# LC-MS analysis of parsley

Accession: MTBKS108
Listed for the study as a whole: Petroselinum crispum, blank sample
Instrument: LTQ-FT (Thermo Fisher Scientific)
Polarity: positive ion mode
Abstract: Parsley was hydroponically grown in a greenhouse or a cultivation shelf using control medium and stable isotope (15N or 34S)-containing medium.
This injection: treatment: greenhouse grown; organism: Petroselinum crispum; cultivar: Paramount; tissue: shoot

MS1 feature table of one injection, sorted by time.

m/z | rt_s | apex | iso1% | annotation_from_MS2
519.2433 | 2304 | 6.9e5 | 22 |
387.2012 | 2304 | 3.8e5 | 16 |
458.2595 | 2306 | 2.9e5 | 19 |
441.2329 | 2306 | 2.8e5 | 17 |
682.3855 | 2308 | 2.5e5 | 28 |
344.1338 | 2314 | 2.7e5 | - |
330.1943 | 2319 | 2.8e5 | 12 |
402.2330 | 2321 | 1.5e6 | 13 |
385.2068 | 2321 | 2.0e5 | 18 |
727.1696 | 2323 | 5.0e6 | 28 |
771.2132 | 2323 | 3.1e5 | 37 |
423.1628 | 2323 | 1.4e5 | 20 |
521.2019 | 2327 | 3.2e5 | 28 |
556.2391 | 2327 | 2.0e5 | 29 |
506.3174 | 2327 | 2.0e5 | 20 |
441.2330 | 2333 | 2.8e5 | 20 |
406.2435 | 2333 | 1.9e5 | 21 |
458.2597 | 2333 | 1.6e5 | 21 |
624.3256 | 2335 | 6.1e5 | 21 |
697.1614 | 2335 | 3.3e5 | 29 |
564.3218 | 2341 | 2.0e6 | 19 |
585.2522 | 2341 | 2.5e5 | 23 |
801.2211 | 2345 | 5.6e6 | 34 |
344.1734 | 2353 | 1.4e5 | 15 |
432.2798 | 2360 | 1.0e6 | 15 |
771.2121 | 2360 | 3.8e5 | 37 |
346.1495 | 2360 | 2.3e5 | 13 |
350.2172 | 2360 | 1.9e5 | 17 |
333.1906 | 2360 | 1.8e5 | 18 |
415.2536 | 2360 | 1.4e5 | 19 |
388.2539 | 2362 | 3.4e5 | 15 |
498.1541 | 2364 | 1.4e5 | 20 |
697.1599 | 2372 | 1.6e6 | 28 |
387.2007 | 2378 | 2.4e6 | 16 |
414.2333 | 2380 | 2.0e5 | 20 |
400.2176 | 2382 | 1.9e5 | 19 |
463.2173 | 2384 | 2.0e5 | 21 |
480.2439 | 2384 | 2.0e5 | 26 |
668.3519 | 2388 | 2.5e5 | 25 |
550.3434 | 2388 | 1.5e5 | 23 |
727.1708 | 2390 | 7.8e5 | 29 |
402.2516 | 2393 | 2.5e5 | 15 |
374.2199 | 2395 | 2.5e6 | 12 |
339.1833 | 2395 | 2.4e5 | 15 |
321.1727 | 2395 | 1.6e5 | 13 |
446.2590 | 2401 | 1.7e6 | 14 |
429.2329 | 2401 | 2.6e5 | 20 |
467.1888 | 2401 | 2.5e5 | 18 |
608.3480 | 2405 | 1.4e6 | 24 |
524.2338 | 2407 | 1.5e5 | 22 |
389.2168 | 2413 | 2.2e5 | 19 |
482.2593 | 2421 | 4.9e5 | 20 |
452.1914 | 2421 | 1.4e5 | 27 |
476.3057 | 2429 | 1.9e6 | 18 |
459.2798 | 2429 | 2.4e5 | 18 |
388.1995 | 2435 | 3.4e5 | 12 |
712.3779 | 2437 | 2.3e5 | 33 |
432.2800 | 2441 | 4.5e5 | 18 |
556.2387 | 2443 | 2.8e5 | 26 |
522.2180 | 2445 | 2.0e5 | 24 |
521.2017 | 2445 | 1.4e5 | 28 |
482.2594 | 2449 | 4.0e5 | 21 |
440.2542 | 2451 | 2.4e5 | 24 |
389.2166 | 2453 | 8.2e5 | 17 |
783.1608 | 2455 | 7.9e5 | 32 |
328.1965 | 2455 | 2.9e5 | 12 |
419.2493 | 2457 | 1.4e5 | - |
363.1648 | 2459 | 3.5e5 | 13 |
380.1914 | 2459 | 1.4e5 | 16 |
652.3745 | 2462 | 8.1e5 | 25 |
418.2460 | 2464 | 3.2e6 | 13 |
365.1989 | 2464 | 3.7e5 | 14 |
446.2780 | 2464 | 2.3e5 | 18 |
432.1864 | 2464 | 1.7e5 | 20 |
813.2084 | 2466 | 4.5e5 | 33 |
439.1760 | 2466 | 2.0e5 | - |
473.2592 | 2468 | 1.4e5 | 21 |
490.2854 | 2471 | 8.5e5 | 19 |
813.1716 | 2478 | 4.4e5 | 34 |
458.2593 | 2478 | 4.2e5 | 16 |
430.1342 | 2483 | 2.8e5 | 16 |
413.1076 | 2483 | 2.5e5 | 18 |
520.3322 | 2487 | 1.1e6 | 20 |
440.2541 | 2489 | 4.4e5 | 21 |
503.3062 | 2489 | 1.5e5 | 25 |
517.2280 | 2493 | 1.4e5 | 25 |
358.2430 | 2495 | 2.1e6 | 12 |
341.2168 | 2495 | 3.8e5 | - |
434.2018 | 2496 | 6.2e5 | 18 |
432.2256 | 2504 | 9.3e5 | 14 |
480.2436 | 2504 | 7.1e5 | 18 |
476.3062 | 2510 | 5.9e5 | 18 |
696.4010 | 2512 | 4.9e5 | 33 |
681.1663 | 2520 | 1.7e5 | 29 |
462.2720 | 2525 | 4.4e6 | 14 |
409.2251 | 2525 | 3.5e5 | 17 |
483.2023 | 2525 | 2.5e5 | 17 |
490.3043 | 2525 | 2.0e5 | 22 |
611.1605 | 2527 | 7.0e5 | 29 | C27H31O16+
534.3119 | 2529 | 4.6e5 | 20 |
482.2594 | 2535 | 4.1e5 | 20 |
564.3585 | 2540 | 6.8e5 | 21 |
344.1337 | 2542 | 2.2e5 | - |
355.1962 | 2546 | 1.6e5 | 16 |
372.2224 | 2548 | 1.5e6 | 13 |
478.2283 | 2548 | 1.7e5 | 23 |
711.1768 | 2548 | 1.4e5 | 37 |
599.1964 | 2550 | 1.8e6 | 26 |
436.2177 | 2554 | 3.8e5 | 20 |
502.2859 | 2554 | 1.5e5 | 23 |
608.2187 | 2556 | 1.7e5 | 30 |
344.1336 | 2558 | 1.9e6 | 12 |
670.2345 | 2558 | 2.1e5 | 33 |
740.4280 | 2558 | 1.5e5 | 31 |
344.1163 | 2561 | 1.9e5 | 13 |
476.2514 | 2563 | 2.6e6 | 14 |
609.1450 | 2565 | 4.9e5 | 29 |
441.2151 | 2565 | 2.1e5 | 20 |
473.2018 | 2565 | 1.4e5 | 21 |
520.3329 | 2569 | 4.3e5 | 21 |
829.2187 | 2569 | 1.7e5 | 38 |
402.2692 | 2570 | 2.5e6 | 14 |
385.2431 | 2570 | 4.3e5 | 15 |
522.2911 | 2572 | 1.5e5 | 24 |
430.1343 | 2576 | 3.1e5 | 22 |
453.2514 | 2578 | 2.9e5 | 15 |
506.2982 | 2580 | 3.6e6 | 16 |
527.2286 | 2580 | 1.6e5 | 18 |
578.3384 | 2582 | 2.9e5 | 25 |
690.2394 | 2584 | 3.6e5 | 35 |
608.3851 | 2588 | 4.1e5 | 27 |
484.2752 | 2588 | 3.1e5 | 22 |
727.2081 | 2590 | 2.0e5 | 33 |
456.1798 | 2590 | 1.7e5 | 21 |
549.2537 | 2592 | 1.1e6 | 23 |
480.2439 | 2596 | 1.9e5 | 22 |
581.1501 | 2598 | 1.5e5 | 27 |
690.2392 | 2600 | 3.6e5 | - |
611.1607 | 2602 | 2.3e5 | 28 | C27H31O16+
608.2184 | 2606 | 5.6e5 | 25 |
522.2911 | 2606 | 1.5e5 | 28 |
503.1906 | 2608 | 1.6e6 | 26 |
538.2282 | 2608 | 3.8e5 | 23 |
369.1181 | 2608 | 1.6e5 | 16 |
734.2295 | 2610 | 1.4e5 | 32 |
520.2779 | 2615 | 1.8e6 | 15 |
541.2079 | 2615 | 1.7e5 | 23 |
344.2098 | 2615 | 1.6e5 | 14 |
485.2415 | 2618 | 2.0e5 | 18 |
416.2484 | 2620 | 3.3e6 | 14 |
488.1763 | 2620 | 4.8e5 | 20 |
564.3590 | 2620 | 3.7e5 | 24 |
437.1784 | 2620 | 2.4e5 | 20 |
399.2224 | 2622 | 4.0e5 | 18 |
467.2852 | 2622 | 1.7e5 | 24 |
471.1497 | 2624 | 3.7e5 | 22 |
550.3246 | 2627 | 3.1e6 | 18 |
497.2778 | 2627 | 3.1e5 | 21 |
571.2550 | 2627 | 1.5e5 | 20 |
652.4115 | 2630 | 1.4e5 | 30 |
697.1977 | 2634 | 4.0e5 | 30 |
446.2951 | 2636 | 3.8e6 | 15 |
429.2692 | 2636 | 5.1e5 | 19 |
467.2253 | 2636 | 2.2e5 | 19 |
322.1649 | 2642 | 1.6e5 | 18 |
371.2063 | 2648 | 3.3e5 | 18 |
503.2483 | 2650 | 8.5e5 | 21 |
434.2020 | 2652 | 1.6e5 | 20 |
516.2076 | 2654 | 1.4e5 | 24 |
499.1810 | 2656 | 1.9e5 | 29 |
374.1444 | 2658 | 1.9e5 | 18 |
467.2848 | 2662 | 4.7e5 | 22 |
564.3040 | 2663 | 1.0e6 | 19 |
345.0828 | 2665 | 1.4e5 | 14 |
581.1500 | 2667 | 5.4e5 | 25 | C26H29O15+
608.3853 | 2667 | 3.5e5 | 24 |
594.3504 | 2669 | 2.7e6 | 22 |
541.3042 | 2669 | 1.9e5 | 23 |
615.2808 | 2669 | 1.8e5 | 25 |
404.1914 | 2673 | 3.5e5 | 17 |
388.2358 | 2683 | 1.2e6 | 12 |
353.1990 | 2683 | 1.6e5 | 15 |
481.2048 | 2685 | 2.0e5 | 19 |
460.2745 | 2686 | 2.8e6 | 16 |
443.2487 | 2686 | 3.1e5 | 18 |
436.2179 | 2686 | 2.1e5 | 19 |
694.2195 | 2690 | 3.3e5 | 31 |
490.3213 | 2694 | 4.6e6 | 18 |
473.2956 | 2694 | 6.0e5 | 19 |
787.2085 | 2694 | 5.0e5 | 39 |
511.2517 | 2694 | 2.2e5 | 22 |
817.2193 | 2694 | 2.0e5 | 36 |
680.1650 | 2696 | 1.5e5 | 34 |
505.2636 | 2702 | 3.2e6 | 21 |
373.2219 | 2702 | 6.1e5 | 17 |
813.2088 | 2708 | 3.0e5 | 38 |
638.3771 | 2710 | 1.6e6 | 23 |
608.3306 | 2710 | 8.7e5 | 21 |
652.4117 | 2710 | 1.9e5 | 26 |
433.1127 | 2718 | 5.1e5 | 21 |
